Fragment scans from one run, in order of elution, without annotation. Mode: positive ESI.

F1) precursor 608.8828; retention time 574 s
mzs = [96.918, 138.055, 158.967, 195.104, 200.952, 226.949, 249.184, 252.889, 260.101, 268.937, 320.875, 337.835, 362.851, 387.229, 393.283, 404.920, 407.194, 413.273, 414.078, 441.183, 475.396, 606.442]
intensities = [11, 22, 24, 11, 100, 12, 16, 13, 14, 13, 12, 12, 12, 14, 16, 16, 14, 14, 15, 12, 12, 13]

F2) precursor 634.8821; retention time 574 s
mzs = [140.958, 158.966, 182.887, 184.892, 225.097, 226.950, 228.962, 249.162, 285.180, 296.187, 326.900, 352.916, 357.131, 362.857, 362.918, 393.287, 431.844, 433.877, 445.260, 516.404, 548.844, 611.379]
intensities = [15, 31, 13, 20, 13, 100, 17, 15, 20, 13, 13, 13, 13, 25, 20, 13, 13, 16, 14, 15, 16, 13]

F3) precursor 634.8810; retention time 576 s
mzs = [158.960, 175.961, 200.954, 226.950, 227.954, 229.736, 247.894, 259.075, 263.136, 270.152, 279.911, 294.856, 307.950, 362.932, 365.848, 375.218, 411.886, 445.322, 473.363, 603.482, 615.485, 632.401]
intensities = [39, 10, 13, 100, 12, 10, 12, 11, 10, 11, 10, 10, 14, 10, 10, 10, 12, 13, 10, 17, 12, 14]

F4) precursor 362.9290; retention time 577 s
mzs = [90.973, 122.976, 158.962, 159.924, 176.979, 179.138, 182.126, 207.131, 209.006, 226.945, 230.062, 307.236, 331.271, 342.025, 343.144, 345.156, 346.211, 350.028, 361.196, 361.265]
intensities = [39, 30, 100, 14, 47, 17, 33, 25, 39, 83, 45, 44, 29, 48, 44, 41, 53, 44, 29, 25]

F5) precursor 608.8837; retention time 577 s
mzs = [95.089, 158.959, 181.085, 200.953, 225.877, 249.111, 252.876, 270.968, 303.146, 309.107, 317.902, 335.844, 335.873, 336.972, 337.853, 359.863, 384.984, 393.299, 412.819, 449.321, 463.873, 606.894]
intensities = [9, 14, 10, 100, 9, 8, 14, 9, 9, 8, 9, 9, 9, 9, 9, 10, 10, 11, 9, 12, 11, 10]

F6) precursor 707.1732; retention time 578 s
mzs = [158.964, 174.954, 200.951, 216.925, 226.953, 243.934, 280.898, 294.856, 294.938, 306.927, 310.936, 317.193, 333.946, 343.720, 353.095, 362.931, 368.877, 370.909, 462.874, 466.539, 501.859, 648.690]
intensities = [54, 42, 90, 43, 100, 64, 38, 46, 42, 39, 37, 37, 37, 38, 48, 39, 47, 37, 39, 79, 46, 43]

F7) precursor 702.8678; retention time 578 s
mzs = [156.991, 158.962, 214.960, 226.952, 243.937, 258.073, 281.131, 284.915, 294.930, 321.275, 336.110, 339.152, 362.922, 364.312, 409.051, 411.183, 439.270, 472.887, 504.846, 520.790, 569.161, 641.336]
intensities = [16, 16, 17, 100, 34, 20, 20, 15, 29, 14, 16, 17, 28, 18, 23, 15, 18, 14, 27, 19, 18, 18]

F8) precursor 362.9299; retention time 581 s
mzs = [120.080, 123.115, 158.963, 181.155, 207.134, 212.047, 226.954, 232.059, 240.052, 260.050, 260.233, 284.294, 290.220, 291.225, 300.901, 303.236, 361.170, 361.216]
intensities = [27, 32, 100, 27, 22, 21, 24, 16, 28, 18, 21, 34, 21, 13, 22, 17, 10, 15]

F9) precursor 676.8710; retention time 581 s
mzs = [123.040, 158.967, 174.920, 200.953, 226.951, 260.946, 270.971, 281.132, 295.941, 306.893, 307.116, 320.866, 336.926, 337.930, 338.867, 386.924, 462.361, 463.303, 472.904, 505.867, 651.781, 675.274]
intensities = [12, 11, 11, 100, 11, 12, 11, 12, 13, 11, 12, 22, 68, 22, 11, 14, 11, 16, 11, 14, 14, 12]

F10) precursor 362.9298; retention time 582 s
mzs = [90.976, 123.077, 149.020, 158.960, 176.149, 177.090, 184.886, 205.091, 220.147, 226.951, 231.059, 233.994, 234.189, 235.155, 239.078, 240.051, 269.319, 287.180, 304.162, 305.183, 306.206, 361.385]
intensities = [38, 44, 25, 100, 27, 46, 35, 48, 38, 29, 44, 18, 25, 25, 22, 28, 35, 27, 32, 29, 21, 29]

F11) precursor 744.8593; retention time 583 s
mzs = [135.010, 140.033, 158.965, 200.951, 218.905, 226.951, 227.969, 243.943, 265.959, 281.205, 336.925, 362.953, 374.894, 381.303, 384.297, 388.848, 404.908, 463.795, 469.923, 473.818, 543.834, 651.785]
intensities = [21, 16, 17, 100, 17, 20, 14, 21, 17, 20, 73, 25, 20, 15, 17, 15, 15, 17, 15, 22, 19, 14]

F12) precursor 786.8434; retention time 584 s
mzs = [175.951, 184.073, 200.954, 226.953, 243.940, 273.174, 280.898, 310.930, 311.934, 336.929, 362.934, 370.124, 378.909, 396.883, 413.272, 417.296, 443.275, 447.901, 512.873, 546.260, 745.796, 782.242]
intensities = [16, 100, 27, 18, 27, 16, 16, 17, 17, 20, 17, 15, 28, 14, 20, 15, 16, 20, 15, 15, 20, 15]

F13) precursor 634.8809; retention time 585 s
mzs = [158.965, 159.964, 179.978, 200.951, 225.111, 226.951, 227.951, 235.149, 259.209, 276.926, 294.859, 294.936, 295.936, 330.221, 339.049, 347.268, 430.856, 430.905, 468.551, 496.869, 598.865, 631.405]
intensities = [24, 20, 14, 13, 12, 100, 14, 16, 13, 13, 12, 35, 15, 14, 13, 18, 14, 20, 17, 12, 14, 14]

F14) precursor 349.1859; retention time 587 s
mzs = [107.085, 149.059, 179.112, 228.805, 231.075, 234.213, 240.051, 265.106, 291.112, 291.153, 307.039, 319.127, 349.181]
intensities = [16, 13, 19, 10, 8, 14, 12, 22, 12, 10, 14, 11, 100]

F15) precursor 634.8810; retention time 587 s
mzs = [150.128, 158.963, 159.962, 193.085, 226.949, 229.020, 239.959, 252.879, 263.165, 277.151, 279.183, 280.891, 294.866, 294.937, 312.855, 324.927, 362.849, 378.905, 388.832, 429.292, 575.264, 599.870]
intensities = [8, 8, 7, 6, 100, 7, 8, 7, 8, 7, 9, 8, 6, 12, 9, 6, 11, 6, 8, 7, 7, 8]

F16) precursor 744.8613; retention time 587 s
mzs = [158.964, 165.146, 167.113, 184.074, 200.952, 226.950, 227.948, 232.038, 253.132, 265.965, 268.940, 270.983, 318.864, 320.857, 336.925, 383.868, 401.834, 404.913, 405.910, 407.853, 411.876, 539.605]
intensities = [30, 20, 22, 44, 97, 66, 23, 22, 19, 23, 20, 20, 21, 19, 100, 20, 23, 39, 19, 21, 23, 25]

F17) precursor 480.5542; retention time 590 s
mzs = [90.974, 135.001, 158.959, 177.096, 193.088, 200.949, 208.888, 215.071, 228.105, 231.066, 242.289, 245.113, 263.269, 268.252, 276.930, 317.157, 331.148, 335.239, 363.170, 364.047, 417.255, 478.452]
intensities = [91, 74, 60, 76, 100, 80, 83, 90, 60, 71, 64, 63, 57, 66, 86, 79, 69, 73, 71, 76, 61, 56]

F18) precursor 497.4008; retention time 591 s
mzs = [107.966, 109.096, 158.965, 159.967, 180.179, 198.076, 220.147, 221.155, 226.955, 227.015, 228.872, 239.087, 279.186, 293.808, 359.194, 371.285, 374.170, 375.268, 455.310, 479.379, 495.381, 497.394]
intensities = [8, 6, 41, 10, 5, 6, 8, 6, 18, 6, 8, 5, 6, 5, 7, 5, 7, 5, 12, 6, 9, 100]

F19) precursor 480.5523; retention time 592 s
mzs = [158.959, 173.077, 175.951, 184.903, 240.273, 249.155, 254.321, 298.352, 299.918, 308.138, 309.271, 311.189, 324.267, 356.052, 364.194, 367.174, 389.272, 413.219, 418.202, 424.137, 464.511, 480.548]
intensities = [12, 14, 15, 12, 12, 13, 12, 14, 11, 14, 13, 12, 12, 12, 11, 12, 17, 12, 13, 14, 21, 100]

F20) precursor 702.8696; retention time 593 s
mzs = [135.006, 158.963, 175.948, 197.077, 200.950, 216.916, 226.950, 239.965, 262.839, 262.926, 263.146, 269.858, 294.946, 335.158, 362.923, 370.882, 394.290, 394.883, 568.306, 591.883, 594.844, 640.839]
intensities = [10, 24, 10, 13, 22, 10, 100, 13, 10, 17, 20, 12, 10, 11, 13, 10, 15, 12, 11, 12, 13, 11]

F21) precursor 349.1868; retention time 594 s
mzs = [123.079, 164.903, 186.109, 242.292, 273.144, 347.137, 349.183]
intensities = [34, 12, 17, 11, 18, 16, 100]

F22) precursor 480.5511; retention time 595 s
mzs = [140.066, 149.127, 158.962, 195.059, 211.091, 232.918, 256.291, 275.078, 286.081, 287.861, 295.146, 306.133, 308.327, 359.228, 363.185, 423.248, 464.524, 477.277, 478.247, 478.342, 478.547, 480.549]
intensities = [8, 10, 8, 12, 8, 7, 6, 10, 9, 8, 9, 7, 10, 8, 10, 8, 8, 7, 8, 9, 10, 100]

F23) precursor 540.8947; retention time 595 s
mzs = [132.965, 181.085, 200.953, 201.954, 218.917, 226.948, 242.962, 252.870, 269.865, 287.082, 291.887, 292.829, 294.948, 301.153, 321.174, 347.167, 353.020, 386.274, 532.321, 538.422, 538.598, 539.240]
intensities = [7, 7, 100, 9, 8, 13, 10, 16, 8, 7, 8, 8, 10, 9, 8, 9, 9, 9, 8, 7, 10, 8]

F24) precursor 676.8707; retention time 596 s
mzs = [136.048, 147.076, 159.969, 200.952, 201.962, 211.097, 226.948, 226.959, 243.933, 265.845, 268.933, 303.125, 307.234, 335.227, 336.922, 337.922, 373.732, 409.208, 434.897, 457.861, 473.320, 600.503]
intensities = [11, 10, 10, 100, 9, 14, 14, 21, 9, 8, 15, 9, 10, 9, 19, 14, 10, 12, 9, 12, 8, 8]

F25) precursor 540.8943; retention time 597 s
mzs = [173.080, 200.953, 202.957, 209.133, 224.906, 226.950, 243.946, 268.935, 270.110, 270.961, 279.123, 293.184, 294.935, 336.925, 337.871, 338.951, 362.923, 365.232, 366.294, 371.885, 538.585, 539.293]
intensities = [9, 100, 9, 9, 10, 9, 10, 18, 11, 9, 9, 11, 10, 28, 10, 8, 8, 8, 10, 11, 10, 12]

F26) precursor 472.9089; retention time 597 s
mzs = [129.989, 132.986, 145.958, 150.128, 158.965, 200.953, 201.960, 202.962, 223.101, 226.946, 270.866, 301.150, 304.179, 338.241, 345.149, 393.027, 394.294, 470.298, 470.389, 471.262, 471.329, 471.362]
intensities = [17, 15, 13, 13, 16, 100, 17, 19, 20, 25, 12, 16, 19, 12, 16, 16, 17, 12, 12, 18, 22, 13]

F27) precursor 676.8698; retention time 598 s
mzs = [158.963, 190.086, 200.952, 226.953, 230.156, 239.149, 284.133, 298.146, 307.186, 311.143, 320.860, 336.926, 378.921, 393.315, 405.021, 447.893, 483.235, 515.491, 517.875, 565.356, 609.865, 611.385]
intensities = [20, 16, 100, 35, 15, 12, 12, 14, 13, 13, 16, 39, 14, 13, 17, 13, 16, 13, 14, 14, 15, 13]

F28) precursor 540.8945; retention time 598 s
mzs = [107.973, 129.985, 135.006, 165.087, 173.080, 184.892, 198.855, 200.951, 201.002, 203.028, 226.955, 232.921, 247.243, 260.092, 269.953, 270.978, 309.168, 324.153, 327.227, 469.285, 475.306, 531.817]
intensities = [7, 9, 10, 8, 7, 8, 6, 100, 8, 6, 6, 7, 7, 7, 8, 7, 9, 9, 7, 6, 8, 7]

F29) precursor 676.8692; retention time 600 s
mzs = [132.990, 158.966, 200.952, 201.951, 204.058, 216.928, 226.952, 243.943, 252.879, 268.947, 294.951, 335.264, 336.923, 338.936, 339.885, 375.233, 381.291, 388.836, 405.204, 430.773, 492.345, 579.457]
intensities = [14, 13, 100, 12, 11, 12, 30, 15, 11, 15, 14, 15, 35, 12, 13, 11, 11, 12, 11, 14, 13, 10]

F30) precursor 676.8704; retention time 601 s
mzs = [158.963, 200.950, 209.074, 216.920, 226.949, 252.864, 268.941, 271.918, 320.256, 320.860, 326.143, 336.926, 337.929, 343.878, 351.179, 385.233, 386.860, 404.915, 409.215, 451.170, 476.168, 560.311]
intensities = [19, 100, 11, 11, 20, 9, 11, 9, 9, 14, 12, 36, 9, 9, 9, 9, 10, 12, 9, 9, 10, 9]

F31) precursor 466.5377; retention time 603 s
mzs = [107.966, 123.039, 123.081, 158.967, 197.974, 242.274, 245.119, 249.180, 259.084, 270.316, 272.046, 332.413, 336.960, 339.243, 350.340, 371.292, 401.283, 407.225, 409.296, 420.280, 464.300, 466.535]
intensities = [12, 9, 9, 9, 9, 11, 14, 9, 9, 8, 10, 11, 10, 15, 9, 10, 14, 9, 9, 7, 8, 100]

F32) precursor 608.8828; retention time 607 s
mzs = [158.967, 181.046, 200.952, 215.142, 226.953, 228.957, 265.959, 266.964, 268.944, 325.337, 336.928, 337.856, 337.927, 338.919, 374.900, 404.916, 415.161, 472.910, 478.780, 555.801, 606.470, 606.892]
intensities = [16, 18, 65, 16, 35, 14, 14, 13, 13, 13, 100, 14, 16, 13, 17, 48, 16, 25, 13, 14, 15, 13]

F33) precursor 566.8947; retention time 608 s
mzs = [90.978, 111.915, 143.109, 158.964, 159.972, 175.949, 184.889, 216.941, 218.916, 226.952, 227.950, 254.154, 280.903, 284.819, 362.853, 362.937, 385.182, 388.838, 393.297, 394.237, 410.117, 469.356]
intensities = [12, 12, 20, 99, 13, 14, 12, 15, 13, 100, 12, 14, 13, 14, 12, 16, 17, 16, 11, 12, 14, 12]

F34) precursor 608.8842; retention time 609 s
mzs = [158.962, 197.979, 200.953, 201.955, 203.063, 218.919, 250.166, 268.932, 269.866, 283.276, 311.282, 334.989, 335.193, 336.933, 337.862, 427.219, 434.888, 450.865, 470.349, 475.238, 573.545, 605.395]
intensities = [9, 9, 100, 9, 13, 11, 13, 20, 10, 9, 11, 10, 9, 11, 11, 11, 9, 10, 12, 9, 10, 11]

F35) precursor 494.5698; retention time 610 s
mzs = [136.044, 150.133, 164.076, 226.948, 237.104, 243.962, 244.945, 251.161, 252.905, 292.993, 305.156, 321.172, 323.086, 362.924, 363.777, 382.817, 385.172, 432.271, 447.796, 455.298, 492.552, 494.568]
intensities = [12, 9, 10, 15, 11, 9, 9, 9, 8, 9, 11, 8, 8, 8, 9, 12, 10, 8, 9, 11, 12, 100]

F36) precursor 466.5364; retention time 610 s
mzs = [124.044, 129.987, 158.963, 173.083, 178.093, 195.032, 215.749, 216.920, 226.957, 235.135, 237.138, 243.950, 253.142, 279.160, 280.308, 323.194, 331.250, 332.222, 337.155, 397.296, 447.257, 466.533]
intensities = [16, 12, 10, 12, 13, 10, 10, 10, 10, 11, 13, 17, 10, 11, 14, 11, 12, 13, 12, 10, 13, 100]

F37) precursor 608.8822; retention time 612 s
mzs = [129.988, 176.969, 200.952, 201.952, 202.957, 226.159, 226.950, 235.065, 249.156, 270.936, 305.188, 317.988, 336.927, 378.910, 380.264, 384.849, 450.361, 473.426, 537.404, 549.387, 606.402, 606.470]
intensities = [16, 10, 100, 14, 11, 11, 12, 14, 12, 13, 11, 11, 32, 11, 11, 11, 11, 13, 11, 14, 12, 17]

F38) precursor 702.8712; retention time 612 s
mzs = [158.962, 159.963, 218.915, 226.953, 227.955, 253.149, 294.881, 294.937, 296.901, 301.216, 302.942, 352.035, 355.003, 361.913, 362.929, 363.300, 391.038, 393.182, 456.825, 498.909, 588.313, 699.654]
intensities = [39, 12, 12, 100, 12, 12, 13, 27, 13, 13, 11, 11, 11, 11, 35, 12, 12, 13, 13, 11, 12, 12]

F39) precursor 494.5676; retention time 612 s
mzs = [154.045, 158.960, 175.957, 201.028, 210.084, 230.084, 242.284, 243.285, 256.261, 260.892, 284.922, 291.093, 317.130, 318.776, 318.786, 363.198, 366.154, 381.300, 406.798, 424.798, 456.259, 494.565]
intensities = [5, 7, 5, 6, 5, 6, 5, 6, 8, 6, 6, 8, 5, 7, 7, 5, 6, 5, 6, 6, 7, 100]

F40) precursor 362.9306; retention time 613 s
mzs = [107.971, 148.107, 158.966, 159.970, 164.929, 174.135, 179.138, 184.890, 191.032, 216.142, 226.956, 230.061, 231.061, 232.065, 240.059, 247.135, 282.279, 302.220, 307.149, 308.234, 324.359, 361.174]
intensities = [14, 11, 100, 10, 10, 11, 17, 11, 11, 15, 26, 13, 11, 11, 9, 9, 11, 9, 9, 13, 13, 10]

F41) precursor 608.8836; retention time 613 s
mzs = [130.993, 135.002, 147.007, 200.780, 200.954, 201.955, 226.950, 236.909, 252.896, 264.874, 268.940, 326.164, 336.932, 350.276, 393.289, 399.200, 401.358, 404.910, 455.351, 482.135, 540.381, 607.334]
intensities = [9, 9, 11, 8, 100, 12, 12, 8, 9, 9, 13, 10, 21, 11, 9, 8, 11, 10, 9, 10, 8, 8]

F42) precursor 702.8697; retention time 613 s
mzs = [90.974, 151.067, 158.964, 200.947, 226.953, 227.959, 228.966, 243.935, 277.143, 294.939, 320.207, 326.905, 362.853, 362.929, 366.913, 379.927, 388.870, 399.295, 472.929, 495.837, 566.810, 566.897]
intensities = [11, 11, 20, 14, 100, 9, 9, 11, 14, 30, 11, 11, 18, 37, 12, 10, 10, 10, 13, 10, 9, 11]

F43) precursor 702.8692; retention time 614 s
mzs = [158.963, 216.922, 226.953, 226.986, 227.955, 235.899, 268.981, 293.067, 293.141, 294.865, 294.942, 316.090, 325.044, 328.905, 336.922, 350.202, 362.931, 363.924, 428.969, 430.926, 530.875, 587.466]
intensities = [42, 15, 100, 19, 15, 15, 21, 15, 15, 17, 24, 19, 16, 20, 17, 16, 61, 19, 16, 17, 19, 16]

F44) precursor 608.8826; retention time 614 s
mzs = [95.084, 111.008, 135.007, 145.030, 158.967, 200.952, 200.993, 201.054, 202.964, 226.956, 227.956, 245.109, 265.982, 269.870, 272.863, 309.200, 337.095, 342.900, 369.974, 388.843, 473.241, 524.329]
intensities = [14, 9, 11, 8, 8, 100, 14, 9, 13, 19, 8, 9, 12, 9, 10, 11, 9, 9, 9, 8, 8, 10]

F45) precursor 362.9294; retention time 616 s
mzs = [90.974, 104.977, 127.111, 143.043, 150.131, 158.965, 159.971, 160.986, 164.934, 179.142, 184.898, 226.956, 229.135, 230.058, 232.063, 240.052, 243.065, 265.085, 304.170, 325.129, 344.223, 361.239]
intensities = [44, 21, 21, 16, 16, 100, 23, 14, 14, 28, 17, 29, 23, 14, 17, 17, 18, 23, 19, 15, 20, 20]

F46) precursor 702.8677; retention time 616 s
mzs = [134.079, 158.965, 200.948, 226.954, 227.961, 229.967, 280.192, 280.889, 285.928, 292.242, 294.939, 313.184, 362.925, 370.911, 395.922, 432.864, 504.853, 506.217, 520.997, 599.887, 633.385, 694.305]
intensities = [8, 23, 7, 100, 13, 7, 7, 9, 8, 7, 21, 7, 17, 7, 7, 7, 8, 6, 7, 8, 7, 6]

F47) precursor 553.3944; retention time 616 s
mzs = [150.124, 158.962, 195.110, 200.961, 216.991, 226.946, 262.915, 263.191, 265.204, 265.962, 313.181, 314.183, 315.057, 315.185, 349.122, 352.895, 402.127, 419.292, 513.321, 551.352, 551.641, 553.391]
intensities = [13, 15, 16, 23, 13, 12, 13, 14, 11, 12, 100, 13, 14, 14, 11, 12, 14, 15, 14, 22, 13, 22]

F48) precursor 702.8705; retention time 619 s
mzs = [158.963, 160.965, 200.950, 216.916, 226.952, 243.937, 277.068, 293.173, 294.937, 303.152, 324.891, 359.874, 362.928, 364.194, 430.920, 431.922, 442.174, 462.887, 495.189, 570.495, 640.841, 664.749]
intensities = [53, 12, 16, 13, 100, 12, 10, 16, 25, 13, 12, 13, 35, 16, 15, 10, 12, 10, 12, 11, 15, 12]

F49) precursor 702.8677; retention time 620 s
mzs = [107.960, 129.986, 154.055, 158.961, 216.920, 226.952, 227.960, 228.950, 240.197, 243.928, 267.155, 281.128, 294.939, 295.944, 304.197, 314.868, 350.241, 360.040, 362.925, 395.905, 564.802, 681.915]
intensities = [10, 10, 11, 29, 9, 100, 10, 11, 9, 10, 9, 11, 25, 9, 9, 10, 9, 12, 25, 9, 9, 12]

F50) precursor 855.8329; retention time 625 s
mzs = [107.966, 159.974, 216.823, 226.953, 243.939, 277.174, 294.940, 313.968, 353.214, 353.922, 377.279, 378.907, 379.909, 409.284, 430.914, 446.917, 447.898, 497.365, 514.900, 515.892, 582.853, 651.495]
intensities = [17, 18, 19, 100, 17, 16, 19, 16, 21, 20, 16, 40, 16, 20, 16, 21, 35, 19, 25, 38, 19, 18]

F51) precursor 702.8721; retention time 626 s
mzs = [134.999, 158.963, 184.068, 200.961, 218.915, 226.952, 227.973, 243.940, 251.129, 259.928, 294.940, 340.286, 341.211, 349.199, 355.223, 362.924, 385.275, 520.387, 549.852, 559.366, 569.378, 570.401]
intensities = [28, 16, 17, 19, 14, 97, 13, 19, 13, 16, 100, 14, 15, 15, 15, 33, 15, 17, 14, 13, 13, 20]

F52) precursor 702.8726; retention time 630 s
mzs = [112.119, 148.031, 158.966, 226.952, 228.875, 243.936, 253.063, 293.151, 294.867, 294.939, 295.941, 341.197, 362.933, 365.039, 411.879, 417.232, 430.961, 438.113, 461.306, 480.864, 557.872, 569.329]
intensities = [12, 9, 21, 100, 10, 10, 9, 13, 8, 52, 12, 8, 21, 10, 8, 9, 8, 10, 9, 8, 9, 10]

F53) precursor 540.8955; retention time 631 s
mzs = [132.984, 133.982, 135.004, 150.131, 158.962, 165.162, 167.078, 167.127, 200.954, 226.953, 252.880, 268.935, 270.985, 293.138, 296.150, 298.917, 320.866, 350.868, 371.195, 448.198, 471.199, 510.359]
intensities = [13, 15, 14, 12, 12, 12, 16, 16, 100, 18, 11, 11, 11, 13, 12, 11, 12, 11, 12, 17, 12, 11]

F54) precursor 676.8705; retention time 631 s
mzs = [135.014, 158.966, 192.120, 200.951, 208.938, 226.953, 228.957, 268.961, 268.991, 291.181, 301.120, 305.209, 310.927, 320.866, 328.926, 336.928, 343.887, 404.966, 453.852, 479.857, 547.295, 642.917]
intensities = [10, 13, 13, 100, 13, 31, 12, 25, 13, 11, 15, 13, 13, 13, 15, 25, 11, 12, 14, 12, 11, 15]

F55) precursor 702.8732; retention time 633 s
mzs = [158.965, 160.978, 216.925, 226.951, 227.949, 278.187, 294.935, 296.983, 315.116, 326.911, 336.925, 339.186, 339.196, 339.703, 340.200, 344.869, 362.928, 367.927, 368.878, 443.239, 453.809, 619.433]
intensities = [23, 13, 9, 100, 9, 8, 35, 8, 9, 9, 10, 12, 11, 9, 8, 9, 16, 10, 8, 9, 9, 8]

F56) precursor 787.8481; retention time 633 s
mzs = [158.968, 184.084, 200.953, 218.912, 226.953, 228.956, 243.943, 283.061, 310.933, 336.914, 336.937, 352.880, 362.931, 376.956, 401.756, 404.901, 430.919, 437.879, 446.901, 471.211, 514.896, 582.870]
intensities = [24, 13, 32, 15, 100, 17, 18, 17, 20, 17, 16, 16, 29, 14, 15, 14, 14, 15, 47, 16, 15, 15]

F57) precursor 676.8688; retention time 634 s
mzs = [145.970, 158.961, 191.100, 197.077, 200.953, 226.953, 239.121, 243.946, 253.871, 268.142, 270.994, 307.113, 336.926, 337.934, 363.011, 368.893, 393.300, 404.924, 405.850, 411.874, 481.164, 580.901]
intensities = [13, 10, 11, 12, 100, 10, 17, 10, 9, 10, 10, 18, 53, 17, 10, 11, 10, 10, 11, 10, 9, 11]

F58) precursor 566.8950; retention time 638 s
mzs = [150.124, 158.962, 165.923, 207.093, 223.132, 226.950, 227.962, 232.901, 243.944, 252.865, 280.893, 280.993, 293.918, 294.938, 294.984, 308.891, 335.218, 351.256, 362.898, 501.468, 523.200, 565.390]
intensities = [9, 55, 8, 8, 8, 100, 7, 10, 7, 9, 8, 8, 8, 8, 7, 6, 10, 10, 9, 8, 10, 17]

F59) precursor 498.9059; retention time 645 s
mzs = [90.972, 121.010, 129.987, 158.964, 159.968, 160.080, 162.043, 211.091, 225.105, 226.952, 227.946, 242.053, 262.249, 271.321, 294.932, 299.105, 363.131, 399.324, 495.570, 496.570, 497.281]
intensities = [8, 8, 10, 100, 17, 4, 5, 7, 13, 79, 15, 9, 8, 12, 33, 9, 10, 8, 7, 13, 8]

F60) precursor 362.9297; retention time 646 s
mzs = [90.977, 95.048, 99.897, 123.086, 145.099, 150.128, 158.961, 176.104, 177.133, 179.138, 220.188, 226.951, 228.038, 230.066, 231.065, 232.063, 240.052, 242.177, 268.219, 305.169, 345.163, 360.349]
intensities = [21, 19, 13, 15, 25, 19, 100, 16, 24, 22, 30, 31, 15, 35, 30, 26, 38, 16, 15, 15, 17, 12]

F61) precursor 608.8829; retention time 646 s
mzs = [129.980, 132.983, 158.962, 173.801, 200.952, 201.957, 237.112, 258.915, 268.943, 293.139, 299.053, 336.921, 337.856, 349.183, 349.243, 393.318, 406.005, 409.288, 413.272, 471.377, 509.125, 570.500]
intensities = [15, 12, 15, 12, 100, 11, 10, 11, 9, 10, 11, 20, 12, 10, 9, 12, 9, 12, 9, 10, 9, 9]

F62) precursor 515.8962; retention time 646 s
mzs = [90.974, 107.971, 123.130, 135.001, 151.080, 158.963, 175.034, 205.125, 223.095, 226.958, 243.947, 250.161, 255.150, 263.123, 271.164, 294.931, 296.944, 322.159, 365.087, 381.302, 387.099, 428.945]
intensities = [16, 22, 18, 13, 20, 100, 22, 13, 16, 15, 12, 19, 15, 15, 16, 15, 12, 13, 13, 16, 14, 18]

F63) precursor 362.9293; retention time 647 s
mzs = [124.097, 148.113, 151.146, 158.963, 159.964, 160.968, 212.046, 226.950, 230.058, 231.062, 232.053, 240.054, 295.081, 302.183, 303.121, 318.249, 319.219, 331.260, 347.348, 361.113, 361.165, 361.367]
intensities = [12, 9, 11, 100, 11, 10, 14, 39, 10, 14, 12, 12, 10, 11, 13, 10, 9, 15, 14, 10, 10, 10]

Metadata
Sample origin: Acropora yongei
Mass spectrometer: maXis
Preparation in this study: Coral tissue extracted in 70% methanol, amitriptyline standard added, methanol blanks on 96-well plates; UPLC C18 with maXis Q-TOF, positive ESI, data-dependent MS/MS.
Sample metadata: method: C18 UPLC, positive ESI, maXis Q-TOF; extract: 70% methanol; material: coral tissue extract
Dataset: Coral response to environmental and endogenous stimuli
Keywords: coral, bleaching, growth, ontogeny
MassIVE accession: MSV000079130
